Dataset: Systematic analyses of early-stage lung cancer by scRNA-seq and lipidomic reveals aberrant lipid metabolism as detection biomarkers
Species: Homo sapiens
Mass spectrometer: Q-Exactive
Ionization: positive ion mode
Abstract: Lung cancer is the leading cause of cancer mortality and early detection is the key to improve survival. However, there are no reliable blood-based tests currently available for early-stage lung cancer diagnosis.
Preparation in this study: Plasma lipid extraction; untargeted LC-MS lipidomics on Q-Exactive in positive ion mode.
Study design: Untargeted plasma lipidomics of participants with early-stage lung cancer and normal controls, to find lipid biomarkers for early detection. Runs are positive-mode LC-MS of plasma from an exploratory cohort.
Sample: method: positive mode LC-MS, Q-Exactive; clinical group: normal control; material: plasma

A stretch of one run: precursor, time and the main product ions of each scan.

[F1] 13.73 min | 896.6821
strong (>30%): 184.074
medium (5-30%): 86.097 125.000 146.982 838.630 839.631
weak (<5%): 69.071 83.086 102.128 104.107 185.077 837.590

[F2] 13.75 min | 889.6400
strong (>30%): 86.097 184.074
medium (5-30%): 91.931 125.000 146.982 638.586 762.573 821.653 822.665 889.636
weak (<5%): 71.074 88.113 102.128 104.107 185.077 198.090 639.590

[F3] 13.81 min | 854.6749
strong (>30%): 184.074
medium (5-30%): 86.097 125.000 185.077 796.621
weak (<5%): 60.082 91.930 146.982 186.079 671.616 797.621 854.687

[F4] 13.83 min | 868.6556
strong (>30%): 184.074
medium (5-30%): 86.097 125.000 810.602
weak (<5%): 185.078 811.596

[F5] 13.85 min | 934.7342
strong (>30%): 184.074
medium (5-30%): 86.097 125.000 876.686 877.688
weak (<5%): 104.108 185.078 917.589

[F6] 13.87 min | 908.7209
strong (>30%): 184.074
medium (5-30%): 86.097 125.000 850.670 851.673
weak (<5%): 185.078

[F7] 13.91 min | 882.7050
strong (>30%): 184.074
medium (5-30%): 86.097 125.000 824.655 825.658
weak (<5%): 104.108 185.078

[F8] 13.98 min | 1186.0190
strong (>30%): 591.497 617.513
medium (5-30%): 88.113 592.499 618.518
weak (<5%): 91.932 95.086

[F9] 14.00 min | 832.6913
strong (>30%): 184.074
medium (5-30%): 86.097 125.000 146.982 185.077 774.649 832.681
weak (<5%): 59.061 60.082 104.108 650.589 773.502 775.644

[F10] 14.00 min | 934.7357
strong (>30%): 184.074
medium (5-30%): 86.097 125.000 876.686 877.689
weak (<5%): 104.108 185.077 917.586

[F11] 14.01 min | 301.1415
strong (>30%): 301.143
medium (5-30%): 91.928 91.934 102.092 106.065
weak (<5%): 51.049 80.939 190.091

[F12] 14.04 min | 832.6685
strong (>30%): 184.074
medium (5-30%): 86.097 125.000 146.982 185.077 774.643 832.672
weak (<5%): 59.061 60.081 71.073 91.932 104.107 650.594 775.647

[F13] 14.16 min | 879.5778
strong (>30%): 184.074
medium (5-30%): 86.097 125.000 185.077
weak (<5%): 71.074 104.107 146.982 186.078 367.338 810.657

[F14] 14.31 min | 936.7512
strong (>30%): 184.074
medium (5-30%): 86.097 125.000 878.701 879.705
weak (<5%): 102.128 104.108 185.078

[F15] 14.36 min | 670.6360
strong (>30%): 60.045 264.269 282.280 552.609 553.614 652.624 653.629 670.628
medium (5-30%): 57.071 58.066 59.061 69.071 71.086 86.061 118.123 265.251 296.331 300.291

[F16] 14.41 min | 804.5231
strong (>30%): 184.074
medium (5-30%): 86.097 125.000 185.077 186.078 385.347
weak (<5%): 60.082 87.100 159.117 367.180 367.337 403.313

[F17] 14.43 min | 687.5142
strong (>30%): 619.529
medium (5-30%): 90.977 620.532
weak (<5%): 59.061 73.048 81.071 91.058 91.932 320.258

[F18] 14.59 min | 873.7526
strong (>30%): 184.074
medium (5-30%): 86.097 125.000 815.704
weak (<5%): 81.071 91.931 95.086 146.982 185.078 367.337 403.313 816.713

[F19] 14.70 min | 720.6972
strong (>30%): 59.061
medium (5-30%): 184.074 351.252 352.254
weak (<5%): 88.113 95.086 102.129

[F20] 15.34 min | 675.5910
strong (>30%): 675.591
medium (5-30%): 91.931 184.074
weak (<5%): 59.061 61.979 71.966 75.066 77.924 102.983 122.913 277.885 546.200 573.270
